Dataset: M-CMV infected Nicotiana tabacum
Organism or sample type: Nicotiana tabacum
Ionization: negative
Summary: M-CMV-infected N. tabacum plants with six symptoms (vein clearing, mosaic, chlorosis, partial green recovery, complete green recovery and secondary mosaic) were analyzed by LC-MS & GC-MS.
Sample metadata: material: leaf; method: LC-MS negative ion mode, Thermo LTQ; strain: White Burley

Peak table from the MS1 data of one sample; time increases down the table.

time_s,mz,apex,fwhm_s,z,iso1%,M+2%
39,474.9,4.0e3,5,-,-,-
39,537.7,4.0e3,2,-,-,-
39,842.7,3.9e3,4,-,-,-
39,926.9,3.8e3,5,1,81,-
39,985.4,3.7e3,6,-,-,-
39,485.9,3.7e3,8,-,-,-
39,679.7,3.7e3,3,-,-,-
39,663.7,3.7e3,2,-,-,-
39,875.6,3.6e3,5,-,-,-
39,956.6,3.4e3,4,-,-,-
39,874.5,3.3e3,3,-,-,-
39,733.0,3.3e3,3,-,-,-
39,541.8,3.3e3,3,-,-,-
39,761.8,3.3e3,5,-,-,-
39,585.8,3.3e3,5,-,-,-
39,719.0,3.2e3,6,-,-,-
39,621.4,3.1e3,2,-,-,-
39,581.9,2.8e3,3,-,-,-
39,624.0,2.5e3,6,-,-,-
39,632.0,2.4e3,3,-,-,-
39,821.4,2.0e3,4,-,-,-
39,802.8,7.4e3,3,-,-,-
39,770.6,7.4e3,2,1,64,-
39,605.7,7.0e3,2,-,-,-
39,504.9,6.8e3,3,1,29,-
39,767.5,6.7e3,3,-,-,-
39,669.7,6.5e3,2,-,-,-
39,706.7,6.5e3,2,-,-,-
39,906.5,6.5e3,3,-,-,-
39,671.3,6.4e3,3,-,-,-
39,740.5,6.2e3,3,-,-,-
39,970.6,5.6e3,2,1,49,-
39,550.9,5.5e3,2,-,-,-
39,705.8,5.3e3,3,-,-,-
39,301.0,5.3e3,5,-,-,-
39,685.6,4.5e3,3,-,-,-
39,299.9,4.2e3,2,-,-,-
39,829.0,4.2e3,3,-,-,-
39,880.4,4.1e3,3,-,-,-
39,811.5,4.0e3,3,-,-,-
39,755.0,4.0e3,4,-,-,-
39,723.2,3.8e3,3,-,-,-
39,652.7,3.8e3,2,-,-,-
39,715.0,3.6e3,4,-,-,-
39,824.0,3.4e3,2,-,-,-
39,698.0,3.3e3,4,-,-,-
39,760.8,3.2e3,4,-,-,-
39,839.1,3.1e3,4,-,-,-
39,839.6,2.9e3,3,-,-,-
39,744.7,2.9e3,2,-,-,-
39,218.0,2.9e3,3,-,-,-
39,752.7,2.8e3,3,-,-,-
39,613.7,2.8e3,4,-,-,-
39,917.7,2.7e3,4,-,-,-
39,872.6,2.6e3,5,-,-,-
39,807.6,2.5e3,3,-,-,-
39,599.1,2.5e3,7,-,-,-
39,783.0,2.4e3,4,-,-,-
39,850.9,2.0e3,3,-,-,-
39,152.1,7.0e3,3,-,-,-
39,499.5,6.0e3,2,-,-,-
39,804.2,5.0e3,4,-,-,-
39,130.0,4.8e3,3,-,-,-
39,750.1,4.7e3,5,-,-,-
39,586.8,4.6e3,2,-,-,-
39,701.0,4.5e3,3,-,-,-
39,972.5,4.5e3,3,1,61,-
39,772.7,4.0e3,3,-,-,-
39,868.1,3.9e3,3,-,-,-
39,854.6,3.7e3,3,1,84,-
39,873.5,3.7e3,3,-,-,-
39,588.8,3.5e3,8,-,-,-
39,965.4,3.4e3,3,-,-,-
39,587.8,3.4e3,4,-,-,-
39,841.2,3.3e3,4,-,-,-
39,955.5,3.2e3,4,-,-,-
39,691.8,3.2e3,5,-,-,-
39,570.0,3.1e3,5,-,-,-
39,345.9,2.8e3,3,-,-,-
39,838.4,2.8e3,5,-,-,-
39,525.0,2.7e3,3,-,-,-
39,900.8,2.5e3,4,-,-,-
39,895.7,2.3e3,4,-,-,-
39,949.0,2.1e3,3,-,-,-
40,510.2,7.1e3,3,-,-,-
40,611.0,6.9e3,4,-,-,-
40,487.8,6.6e3,3,-,-,-
40,548.7,6.0e3,3,-,-,-
40,672.9,5.9e3,3,-,-,-
40,735.9,5.2e3,4,1,66,-
40,791.2,5.0e3,3,-,-,-
40,450.8,4.7e3,7,-,-,-
40,446.9,4.7e3,5,-,-,-
40,924.7,4.2e3,4,-,-,-
40,471.0,4.1e3,4,-,-,-
40,827.9,4.0e3,3,-,-,-
40,347.9,3.9e3,5,-,-,-
40,773.6,3.9e3,3,-,-,-
40,809.7,3.7e3,3,-,-,-
40,808.9,3.7e3,4,-,-,-
40,787.1,3.6e3,3,-,-,-
40,974.4,3.4e3,3,-,-,-
40,881.9,3.3e3,4,-,-,-
40,753.8,3.3e3,5,-,-,-
40,547.7,3.3e3,3,-,-,-
40,931.1,3.0e3,5,-,-,-
40,533.0,3.0e3,7,-,-,-
40,822.8,2.8e3,4,-,-,-
40,816.1,2.8e3,4,-,-,-
40,779.6,2.7e3,4,-,-,-
40,793.1,2.7e3,3,-,-,-
40,543.8,2.7e3,6,-,-,-
40,580.8,2.5e3,5,-,-,-
40,894.4,2.5e3,4,-,-,-
40,660.3,2.4e3,4,-,-,-
40,817.2,2.4e3,4,-,-,-
40,429.0,1.8e3,6,-,-,-
40,331.3,7.3e3,3,-,-,-
40,409.0,6.9e3,2,-,-,-
40,638.2,5.8e3,1,-,-,-
40,473.0,5.8e3,4,-,-,-
40,323.1,5.8e3,4,-,-,-
40,378.0,5.7e3,3,-,-,-
40,379.1,5.5e3,2,-,-,-
40,116.2,5.5e3,4,-,-,-
40,696.3,5.0e3,3,1,56,-
40,596.1,4.5e3,4,-,-,-
40,812.8,4.2e3,5,1,66,-
40,589.9,4.2e3,6,-,-,-
40,318.0,4.0e3,4,-,-,-
40,857.8,4.0e3,3,-,-,-
40,994.3,3.9e3,2,-,-,-
40,942.8,3.8e3,5,-,-,-
40,998.9,3.8e3,3,-,-,-
40,271.0,3.8e3,5,-,-,-
40,369.0,3.5e3,7,-,-,-
40,447.9,3.5e3,8,-,-,-
40,735.0,3.4e3,4,-,-,-
40,820.8,3.4e3,3,-,-,-
40,627.0,3.4e3,6,-,-,-
40,978.3,3.3e3,3,-,-,-
40,862.8,3.3e3,4,-,-,-
40,795.5,3.2e3,3,-,-,-
40,528.0,2.8e3,3,-,-,-
40,649.9,2.7e3,5,-,-,-
40,759.8,2.6e3,4,-,-,-
40,594.1,2.6e3,2,-,-,-
40,694.9,2.6e3,4,-,-,-
40,732.0,2.5e3,6,-,-,-
40,919.4,2.5e3,6,-,-,-
40,542.7,2.4e3,3,-,-,-
40,886.5,2.2e3,2,-,-,-
40,887.4,2.1e3,3,-,-,-
40,390.1,2.0e3,4,-,-,-
41,629.1,7.0e3,3,-,-,-
41,434.0,6.3e3,3,-,-,-
41,597.0,6.0e3,3,-,-,-
41,349.0,5.8e3,4,-,-,-
41,634.9,5.1e3,5,-,-,-
41,503.8,4.9e3,6,-,-,-
41,408.1,4.8e3,2,-,-,-
41,83.0,4.6e3,2,-,-,-
41,549.8,4.5e3,5,-,-,-
41,394.2,4.1e3,3,-,-,-
41,628.0,3.8e3,5,-,-,-
41,651.0,3.7e3,5,-,-,-
41,442.0,3.6e3,7,-,-,-
41,719.8,3.5e3,3,-,-,-
41,588.1,3.2e3,4,-,-,-
41,751.1,3.2e3,5,-,-,-
41,344.0,3.1e3,3,-,-,-
41,302.2,2.9e3,4,-,-,-
41,619.1,2.6e3,5,-,-,-
41,536.2,2.0e3,7,-,-,-
41,444.1,1.6e3,5,-,-,-
41,111.1,6.4e3,12,-,-,-
41,148.1,6.4e3,4,-,-,-
41,514.0,5.1e3,4,1,34,-
41,221.0,5.1e3,7,-,-,-
41,81.0,4.6e3,76,-,-,-
41,217.1,4.2e3,4,-,-,-
41,106.2,3.9e3,6,-,-,-
41,315.0,3.8e3,4,-,-,-
41,382.0,3.6e3,4,-,-,-
41,240.3,3.4e3,2,-,-,-
41,805.0,3.3e3,3,-,-,-
41,432.1,2.9e3,4,-,-,-
41,350.2,2.9e3,4,-,-,-
41,307.2,2.8e3,4,-,-,-
41,584.0,2.3e3,6,-,-,-
41,714.0,2.2e3,2,-,-,-
41,327.0,1.9e3,6,-,-,-
42,322.1,7.0e3,4,-,-,-
42,426.0,6.5e3,3,-,-,-
42,397.0,5.7e3,2,-,-,-
42,388.9,5.2e3,3,-,-,-
42,498.0,4.8e3,2,-,-,-
42,591.0,4.8e3,4,-,-,-
42,183.1,4.5e3,6,-,-,-
42,576.1,4.4e3,2,-,-,-
42,506.9,4.1e3,7,-,-,-
42,326.0,4.1e3,4,-,-,-
42,427.1,3.7e3,2,-,-,-
42,606.3,3.5e3,2,-,-,-
42,319.0,3.5e3,7,-,-,-
42,351.0,3.4e3,3,-,-,-
42,491.1,3.2e3,3,-,-,-
42,622.0,3.1e3,2,-,-,-
42,554.0,2.6e3,3,-,-,-
42,631.1,2.5e3,3,-,-,-
42,561.2,2.3e3,4,-,-,-
42,352.1,2.2e3,2,-,-,-
42,614.3,2.1e3,4,-,-,-
42,593.0,2.1e3,8,-,-,-
42,699.1,1.4e3,4,-,-,-
42,307.9,5.3e3,5,-,-,-
42,227.1,4.9e3,9,-,-,-
42,569.0,3.9e3,2,-,-,-
42,228.1,3.5e3,6,-,-,-
42,582.9,2.7e3,7,-,-,-
42,552.1,2.1e3,4,-,-,-
42,645.9,2.0e3,4,-,-,-
42,328.0,1.7e3,3,-,-,-
42,530.1,1.7e3,5,-,-,-
42,660.8,1.3e3,3,-,-,-
42,665.1,1.3e3,5,-,-,-
42,703.7,1.3e3,4,-,-,-
42,670.1,1.2e3,4,-,-,-
43,337.2,5.0e3,5,-,-,-
43,321.1,3.8e3,3,-,-,-
43,206.9,3.6e3,4,-,-,-
43,316.9,3.3e3,5,-,-,-
43,281.0,3.3e3,4,-,-,-
43,304.0,3.1e3,5,-,-,-
43,504.0,2.5e3,2,-,-,-
43,139.0,2.3e3,20,-,-,-
43,382.9,1.3e3,7,-,-,-
43,452.2,1.2e3,6,-,-,-
43,368.1,6.8e3,5,-,-,-
43,229.0,4.1e3,4,-,-,-
43,300.2,3.7e3,5,-,-,-
43,338.3,3.5e3,5,-,-,-
43,309.0,2.6e3,6,-,-,-
43,573.3,2.5e3,3,-,-,-
43,400.8,2.4e3,5,-,-,-
43,419.9,2.1e3,5,-,-,-
43,480.9,1.6e3,4,-,-,-
43,194.1,1.6e3,11,-,-,-
43,170.1,1.6e3,4,-,-,-
43,465.0,1.6e3,2,-,-,-
43,545.1,1.6e3,6,-,-,-
43,586.6,1.5e3,2,-,-,-
43,541.8,1.4e3,5,-,-,-
44,90.2,7.1e3,5,-,-,-
44,298.9,6.2e3,4,-,-,-
44,154.1,5.6e3,3,-,-,-
44,393.1,3.9e3,4,-,-,-
44,278.0,3.3e3,5,-,-,-
44,420.8,2.7e3,4,-,-,-
44,423.9,2.6e3,3,-,-,-
44,377.0,2.4e3,5,-,-,-
44,604.9,1.5e3,4,-,-,-
44,426.9,1.4e3,3,-,-,-
44,293.0,1.4e3,5,-,-,-
44,539.9,9.7e2,5,-,-,-
44,134.1,6.5e3,11,-,-,-
44,354.2,6.5e3,4,-,-,-
44,256.7,6.3e3,6,-,-,-
44,120.0,5.1e3,24,-,-,-
44,244.9,4.8e3,6,-,-,-
44,212.0,4.3e3,4,-,-,-
44,189.1,3.5e3,4,-,-,-
44,200.3,3.1e3,7,-,-,-
44,172.2,2.8e3,8,-,-,-
44,339.0,2.6e3,4,-,-,-
44,476.9,2.3e3,4,-,-,-
44,463.0,2.1e3,5,-,-,-
44,346.9,2.1e3,5,-,-,-
44,392.0,1.8e3,6,-,-,-
44,555.0,1.7e3,3,-,-,-
44,725.0,1.5e3,2,-,-,-
44,236.2,1.5e3,5,-,-,-
44,503.0,1.5e3,9,-,-,-
44,642.1,1.3e3,3,-,-,-
44,314.1,1.1e3,5,-,-,-
44,407.0,9.8e2,7,-,-,-
44,546.7,9.5e2,5,-,-,-
44,656.0,7.8e2,3,-,-,-
44,808.3,7.5e2,3,-,-,-
45,297.0,3.5e3,6,-,-,-
45,298.1,2.4e3,7,-,-,-
45,494.8,1.7e3,4,-,-,-
45,538.9,1.7e3,4,-,-,-
45,498.9,1.5e3,7,-,-,-
45,602.0,1.2e3,2,-,-,-
45,358.0,9.1e2,5,-,-,-
45,331.0,7.9e2,6,-,-,-
45,785.0,7.1e2,4,-,-,-
45,492.8,4.1e3,3,1,39,-
45,234.9,2.7e3,6,-,-,-
45,201.9,2.5e3,9,-,-,-
45,536.9,2.5e3,6,-,-,-
45,496.2,2.4e3,2,-,-,-
45,473.3,2.1e3,3,-,-,-
45,576.5,2.0e3,4,-,-,-
45,340.1,1.9e3,5,-,-,-
45,475.9,1.9e3,3,-,-,-
45,290.1,1.6e3,6,-,-,-
45,459.2,1.5e3,3,-,-,-
45,522.9,1.4e3,3,-,-,-
45,683.0,1.4e3,2,-,-,-
45,484.2,1.3e3,3,-,-,-
45,618.8,1.2e3,6,-,-,-
45,487.5,1.1e3,5,-,-,-
45,414.0,1.1e3,5,-,-,-
45,678.2,1.0e3,3,-,-,-
45,553.0,4.6e3,4,-,-,-
45,218.2,4.5e3,5,-,-,-
45,391.0,3.4e3,3,-,-,-
45,478.1,3.3e3,4,1,41,-
45,461.0,3.1e3,5,-,-,-
45,398.9,2.3e3,5,-,-,-
45,624.5,2.2e3,4,-,-,-
45,462.1,2.1e3,5,-,-,-
45,353.1,2.1e3,7,-,-,-
45,637.8,1.6e3,4,-,-,-
45,728.9,1.6e3,4,-,-,-
45,745.4,1.5e3,3,-,-,-
45,156.2,1.5e3,5,-,-,-
45,511.2,1.4e3,3,-,-,-
45,674.7,1.4e3,4,-,-,-
45,296.0,1.3e3,4,-,-,-
45,614.9,1.3e3,3,-,-,-
45,460.2,1.2e3,6,-,-,-
45,677.3,1.1e3,2,-,-,-
45,529.1,1.1e3,2,-,-,-
45,451.3,1.1e3,4,-,-,-
45,661.4,7.2e2,3,-,-,-
46,275.1,5.5e3,3,-,-,-
46,334.9,5.4e3,3,-,-,-
46,291.1,4.4e3,3,-,-,-
46,276.9,4.2e3,8,-,-,-
46,374.9,3.3e3,4,-,-,-
46,276.2,3.1e3,5,-,-,-
46,300.9,3.0e3,8,-,-,-
46,316.1,2.1e3,7,-,-,-
46,707.0,1.8e3,4,-,-,-
46,258.1,1.5e3,3,-,-,-
46,632.9,1.5e3,5,-,-,-
46,216.2,1.4e3,3,-,-,-
46,159.1,5.7e3,6,-,-,-
46,177.0,5.4e3,18,-,-,-
46,295.1,1.8e3,6,-,-,-
46,306.0,1.2e3,4,-,-,-
46,580.1,1.1e3,2,-,-,-
46,483.0,8.6e2,5,-,-,-
47,203.0,5.2e3,6,-,-,-
47,352.3,1.4e3,4,-,-,-
47,196.1,1.3e3,6,-,-,-
47,449.3,1.0e3,2,-,-,-
47,510.2,1.0e3,2,-,-,-
47,358.3,7.8e2,4,-,-,-
47,519.8,7.7e2,3,-,-,-
48,86.2,3.8e3,4,-,-,-
48,362.0,3.4e3,2,-,-,-
48,244.0,1.2e3,6,-,-,-
48,205.0,2.7e3,5,-,-,-
48,250.0,2.2e3,2,-,-,-
48,345.2,1.4e3,3,-,-,-
48,319.3,9.5e2,2,-,-,-
48,501.9,7.4e2,5,-,-,-
48,376.4,7.1e2,5,-,-,-
49,204.1,4.6e3,2,-,-,-
49,113.1,4.2e3,4,-,-,-
49,418.8,2.1e3,2,-,-,-
49,478.9,1.3e3,3,-,-,-
49,462.8,1.2e3,4,-,-,-
49,424.9,1.1e3,4,-,-,-
49,721.2,1.0e3,1,1,21,-
50,404.1,5.9e3,2,-,-,-
50,422.1,3.0e3,2,-,-,-
50,440.9,2.1e3,2,-,-,-
50,683.2,1.7e3,2,1,43,-
50,388.1,9.9e2,3,-,-,-
50,264.1,7.9e2,7,-,-,-
50,464.0,7.0e2,5,-,-,-
50,234.1,2.2e3,2,-,-,-
51,130.1,4.3e3,3,-,-,-
51,317.4,1.0e3,5,-,-,-
51,391.1,9.7e2,2,-,-,-
51,323.3,8.2e2,3,-,-,-
51,279.7,7.7e2,6,-,-,-
51,276.6,3.2e3,4,-,-,-
51,256.9,1.6e3,2,-,-,-
52,178.3,6.3e3,8,-,-,-
52,665.2,9.6e2,2,1,24,-
53,311.0,4.0e3,3,1,14,-
53,333.0,1.4e3,3,-,-,-
53,270.4,8.2e2,4,-,-,-
54,309.1,3.5e3,2,1,28,-
